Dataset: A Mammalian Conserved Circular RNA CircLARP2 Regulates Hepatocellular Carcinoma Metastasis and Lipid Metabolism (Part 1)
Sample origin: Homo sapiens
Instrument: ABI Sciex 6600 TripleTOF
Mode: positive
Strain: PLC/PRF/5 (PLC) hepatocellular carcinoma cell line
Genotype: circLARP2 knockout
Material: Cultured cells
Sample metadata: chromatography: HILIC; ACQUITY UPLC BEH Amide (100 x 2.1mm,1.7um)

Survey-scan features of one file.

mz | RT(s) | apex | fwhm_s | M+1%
741.6156 | 999 | 1.7e6 | 6 | 65
877.7257 | 999 | 1.6e6 | 7 | 64
804.7784 | 1000 | 1.3e7 | 6 | 60
546.5234 | 1000 | 4.2e6 | 6 | 36
1468.0319 | 1000 | 2.6e6 | 7 | -
481.4243 | 1000 | 2.2e6 | 7 | 48
759.6462 | 1000 | 2.1e6 | 6 | 42
1099.9115 | 1000 | 2.0e6 | 10 | 72
621.4863 | 1000 | 1.8e6 | 6 | 58
849.8354 | 1000 | 1.7e6 | 6 | 51
1022.8157 | 1000 | 1.6e6 | 5 | -
808.7357 | 1001 | 2.7e7 | 7 | 55
780.7057 | 1001 | 2.6e7 | 6 | 59
754.6900 | 1001 | 6.3e6 | 6 | 48
813.6829 | 1001 | 3.7e6 | 35 | -
1473.9613 | 1001 | 2.8e6 | 5 | 79
1485.0502 | 1001 | 2.1e6 | 9 | 100
535.4711 | 1001 | 8.7e6 | 8 | 31
1399.9596 | 1001 | 5.3e6 | 8 | 81
1276.3512 | 1001 | 4.0e6 | 6 | 103
507.4399 | 1001 | 4.0e6 | 7 | 38
509.4556 | 1001 | 2.7e6 | 7 | 40
811.6768 | 1001 | 2.7e6 | 8 | 53
564.5058 | 1001 | 2.2e6 | 15 | -
708.7217 | 1001 | 1.8e6 | 8 | 58
1425.9736 | 1002 | 2.3e7 | 8 | 76
1377.9775 | 1002 | 1.3e7 | 8 | 86
1395.0038 | 1002 | 8.3e6 | 8 | 82
561.4867 | 1002 | 7.2e6 | 17 | 37
997.8648 | 1003 | 2.1e7 | 7 | 72
561.5566 | 1003 | 7.6e6 | 6 | 35
1531.1282 | 1003 | 2.1e6 | 7 | 69
744.5884 | 1003 | 2.1e6 | 34 | 49
752.7479 | 1003 | 2.0e6 | 6 | 58
533.4556 | 1003 | 1.8e6 | 9 | -
832.7370 | 1004 | 2.3e7 | 11 | 57
860.7680 | 1004 | 1.5e7 | 11 | 59
946.7841 | 1004 | 1.2e7 | 9 | 73
1075.9119 | 1004 | 1.1e7 | 11 | 73
974.8144 | 1004 | 8.9e6 | 9 | 57
746.6039 | 1004 | 4.0e6 | 28 | -
545.4552 | 1004 | 1.6e6 | 15 | 34
1467.9516 | 1005 | 2.5e6 | 9 | 87
383.3298 | 1007 | 3.2e6 | 14 | 31
1478.0012 | 1007 | 2.0e7 | 8 | 93
1501.0819 | 1007 | 1.3e7 | 8 | 87
1493.9727 | 1007 | 1.6e6 | 6 | 116
409.3821 | 1008 | 3.2e6 | 5 | 42
925.8025 | 1009 | 1.5e7 | 6 | 46
858.7530 | 1009 | 1.1e7 | 8 | 63
886.7844 | 1009 | 8.0e6 | 6 | 63
972.7995 | 1009 | 3.7e6 | 11 | 75
875.7099 | 1009 | 3.5e6 | 6 | 51
597.4861 | 1009 | 2.3e6 | 6 | -
1499.9763 | 1009 | 1.7e6 | 7 | 93
853.7266 | 1009 | 1.6e6 | 3 | -
980.8028 | 1010 | 6.0e6 | 4 | 63
1499.0662 | 1010 | 4.7e6 | 8 | 90
978.7885 | 1010 | 3.5e6 | 5 | 87
1000.8268 | 1010 | 2.5e6 | 12 | 62
522.5234 | 1010 | 2.3e6 | 6 | -
1006.8192 | 1010 | 2.2e6 | 4 | 73
691.6583 | 1010 | 2.1e6 | 4 | 45
998.8150 | 1010 | 2.1e6 | 12 | -
913.8022 | 1010 | 1.8e6 | 5 | 57
1060.8838 | 1010 | 1.7e6 | 5 | -
952.7730 | 1011 | 1.1e7 | 4 | 64
695.5020 | 1011 | 8.2e6 | 5 | 52
936.7977 | 1011 | 5.8e6 | 6 | 63
778.7631 | 1011 | 5.8e6 | 6 | 56
1482.0398 | 1011 | 5.8e6 | 8 | 86
786.7680 | 1011 | 5.2e6 | 4 | 66
804.7782 | 1011 | 4.3e6 | 5 | 71
717.6740 | 1011 | 3.9e6 | 5 | 49
453.4293 | 1011 | 3.4e6 | 6 | -
962.8146 | 1011 | 3.4e6 | 6 | 64
882.7547 | 1011 | 2.7e6 | 17 | 83
1391.9923 | 1011 | 2.6e6 | 10 | 121
757.6666 | 1011 | 2.0e6 | 5 | 51
726.6954 | 1011 | 1.8e6 | 3 | -
908.7687 | 1011 | 1.1e7 | 6 | 59
1418.0072 | 1011 | 9.3e6 | 11 | -
934.7840 | 1011 | 7.1e6 | 6 | 75
1436.0387 | 1011 | 6.1e6 | 9 | 52
1439.9902 | 1011 | 3.5e6 | 11 | 120
752.7112 | 1011 | 3.1e6 | 6 | 50
516.5129 | 1011 | 1.7e6 | 4 | -
1063.9124 | 1012 | 7.5e6 | 9 | 62
1490.0855 | 1012 | 1.8e6 | 9 | -
1461.0505 | 1013 | 1.2e7 | 16 | 86
773.6613 | 1013 | 9.2e6 | 6 | 53
815.6506 | 1013 | 7.9e6 | 6 | 56
1466.0062 | 1013 | 5.6e6 | 9 | 83
1011.8818 | 1013 | 3.7e6 | 10 | 65
789.6340 | 1013 | 2.1e6 | 4 | -
1572.4110 | 1013 | 1.9e6 | 3 | -
1444.0240 | 1014 | 1.7e7 | 9 | 92
1037.8963 | 1014 | 8.2e6 | 10 | 88
878.8140 | 1014 | 5.8e6 | 6 | 56
890.8151 | 1014 | 5.8e6 | 8 | 74
